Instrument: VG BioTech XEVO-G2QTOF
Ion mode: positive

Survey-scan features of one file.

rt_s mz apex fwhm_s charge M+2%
224 213.077 7.9e2 1 - -
224 373.068 6.6e2 2 - -
224 425.168 4.8e2 1 - -
225 916.237 1.3e3 2 1 22
225 401.156 4.8e2 1 - -
225 209.157 7.3e2 1 - -
225 145.048 5.9e2 1 - -
225 630.206 9.8e2 1 - -
225 549.256 9.0e2 1 - -
225 613.160 5.7e2 1 - -
225 664.224 9.7e2 1 - -
225 209.117 4.6e2 2 - -
225 668.230 6.8e2 2 - -
225 474.254 4.6e2 2 - -
225 916.252 1.1e3 2 - -
226 265.095 6.9e2 1 - -
226 441.247 6.2e2 1 1 -
226 1099.398 5.8e2 2 - -
226 622.267 5.5e2 1 - -
226 619.241 1.0e3 3 - -
226 85.029 5.2e2 1 - -
226 179.073 7.4e2 1 - -
226 217.073 6.6e2 4 - -
226 296.107 6.3e2 1 - -
226 438.236 5.6e2 2 - -
226 209.120 5.1e2 1 - -
226 612.163 1.5e3 1 - -
226 145.050 1.5e3 3 - -
226 414.164 6.8e2 2 - -
226 1058.392 5.1e2 1 1 -
226 425.153 5.0e2 1 - -
226 401.153 4.5e2 1 - -
226 127.039 1.2e3 3 - -
226 636.236 9.3e2 1 - -
226 365.134 8.1e2 1 - -
226 842.283 5.4e2 1 - -
226 133.049 9.4e2 2 - -
226 277.094 7.9e2 2 - -
226 619.745 5.3e2 2 1 -
226 589.203 5.9e2 1 - -
226 1030.436 5.4e2 1 - -
226 422.148 4.9e2 1 - -
226 689.289 9.6e2 2 - -
226 191.142 7.0e2 4 - -
226 245.140 6.2e2 2 - -
226 638.235 5.1e2 1 - -
226 355.101 4.8e2 1 - -
226 816.327 4.6e2 2 - -
226 417.167 1.2e3 2 - -
226 241.071 1.0e3 3 - -
226 233.140 7.9e2 3 - -
226 174.076 7.3e2 3 - -
226 223.061 6.6e2 3 - -
226 181.086 6.2e2 2 - -
227 395.191 1.3e3 3 - -
227 97.028 1.2e3 3 - -
227 449.109 1.1e3 3 - -
227 527.234 7.8e2 1 - -
227 115.039 7.3e2 2 - -
227 789.377 6.7e2 2 1 -
227 457.160 5.0e2 1 - -
227 1099.419 5.0e2 1 - -
227 265.092 1.5e3 2 - -
227 247.084 6.1e2 2 - -
227 448.105 1.4e3 3 - -
227 163.060 1.3e3 3 - -
227 427.145 1.1e3 2 1 -
227 664.214 8.8e2 1 - -
227 620.245 8.4e2 2 - -
227 215.126 5.5e2 1 - -
227 517.146 5.3e2 2 - -
227 427.154 8.6e2 1 1 -
227 557.250 5.3e2 1 - -
227 277.090 5.3e2 2 - -
227 229.071 5.2e2 2 - -
227 435.147 1.0e3 2 1 -
227 463.156 7.2e2 2 - -
227 549.240 4.6e2 0 - -
227 413.229 8.8e2 1 - -
227 355.102 6.2e2 1 - -
227 576.273 5.6e2 1 - -
227 842.277 5.4e2 1 - -
227 589.194 5.4e2 1 - -
227 179.070 1.1e3 2 - -
227 448.095 7.9e2 1 - -
227 339.106 6.4e2 2 - -
227 1058.394 5.5e2 2 - -
227 235.169 4.7e2 1 - -
227 209.158 4.6e2 1 - -
227 558.251 4.5e2 2 - -
227 197.080 8.1e2 2 - -
227 689.280 6.3e2 1 - -
227 85.028 5.9e2 2 - -
228 449.116 6.5e2 1 - -
228 181.083 4.5e2 1 - -
228 793.249 1.5e3 4 1 -
228 590.189 1.2e3 4 - -
228 251.141 6.6e2 3 - -
228 449.106 6.3e2 1 - -
228 210.149 7.1e2 2 - -
229 582.330 9.4e2 2 - -
229 638.241 5.7e2 2 - -
229 425.163 5.4e2 2 - -
229 1044.416 4.9e2 1 - -
229 158.958 5.1e2 1 - -
229 572.270 5.0e2 2 - -
229 226.171 1.4e3 2 - -
229 665.212 7.0e2 2 - -
229 314.140 6.5e2 1 - -
229 355.105 4.7e2 2 - -
229 137.096 1.3e3 6 - -
229 517.136 4.6e2 1 - -
229 208.140 6.7e2 2 - -
229 654.255 6.3e2 1 - -
229 107.085 5.4e2 5 - -
229 630.212 5.3e2 1 - -
229 591.195 4.8e2 1 - -
229 207.066 1.0e3 2 - -
229 210.156 1.1e3 2 - -
229 198.121 6.1e2 1 - -
229 360.176 5.5e2 3 - -
229 590.199 7.1e2 1 - -
229 1006.354 4.6e2 1 - -
229 678.227 9.5e2 1 - -
230 208.143 8.2e2 3 - -
230 1044.425 5.5e2 1 - -
230 133.100 4.7e2 3 - -
230 534.265 1.4e3 1 - -
230 986.311 5.0e2 2 1 37
230 433.141 8.7e2 1 - -
230 207.064 7.4e2 1 - -
230 191.141 4.9e2 2 - -
230 678.223 1.3e3 2 1 -
230 359.166 1.0e3 1 - -
230 665.217 5.5e2 3 - -
230 517.130 4.8e2 2 - -
230 151.112 7.8e2 3 - -
230 135.117 6.0e2 4 - -
230 1036.438 7.1e2 1 1 -
230 226.170 5.0e2 0 - -
231 446.182 1.5e3 2 1 -
231 251.137 6.8e2 2 - -
231 666.217 1.3e3 3 - -
231 425.158 9.8e2 3 - -
231 684.274 4.7e2 2 - -
231 1182.469 8.2e2 2 - -
231 197.114 7.9e2 1 - -
231 285.126 5.8e2 2 - -
231 208.139 4.5e2 1 - -
231 387.203 9.9e2 3 1 -
231 1006.370 8.4e2 1 - -
231 369.192 6.1e2 1 - -
231 980.401 8.0e2 2 - -
231 684.261 4.5e2 1 - -
231 981.409 8.0e2 2 - -
231 678.231 5.8e2 1 - -
232 632.208 1.3e3 1 - -
232 980.393 1.3e3 1 - -
232 667.227 4.8e2 1 - -
232 1002.307 6.8e2 3 1 29
232 1113.446 5.9e2 1 - -
232 1044.395 9.5e2 2 1 -
232 1182.460 8.0e2 1 - -
232 1164.333 5.9e2 2 - -
232 1037.396 7.6e2 1 - -
232 834.266 6.6e2 1 - -
232 1095.388 6.4e2 2 - -
232 996.393 5.3e2 2 - -
232 982.397 5.0e2 3 - -
232 1112.433 9.7e2 2 - -
232 1042.421 1.2e3 1 - -
232 604.256 6.9e2 2 - -
232 251.140 5.3e2 2 - -
232 1360.464 5.2e2 1 1 -
232 653.218 4.6e2 2 - -
232 1094.361 5.4e2 1 - -
232 834.246 5.3e2 2 - -
232 834.277 9.2e2 2 - -
232 980.376 7.4e2 1 - -
233 1038.397 5.1e2 1 - -
233 649.148 1.4e3 1 - -
233 666.228 4.5e2 1 - -
233 648.516 1.0e3 1 - -
233 631.184 8.1e2 1 - -
233 1094.399 7.8e2 1 - -
233 1114.442 6.6e2 3 - -
233 1360.486 5.2e2 2 - -
233 1298.385 7.3e2 1 1 23
233 779.274 8.0e2 1 - -
233 1112.471 4.6e2 2 - -
233 1094.415 5.8e2 1 - -
233 650.141 5.0e2 1 - -
233 572.269 5.2e2 1 - -
234 1112.450 4.9e2 1 1 -
234 666.219 4.8e2 1 - -
234 588.264 6.9e2 1 - -
234 622.284 5.8e2 1 - -
234 1074.430 6.1e2 1 - -
234 251.140 5.3e2 1 - -
234 1003.300 4.7e2 1 - -
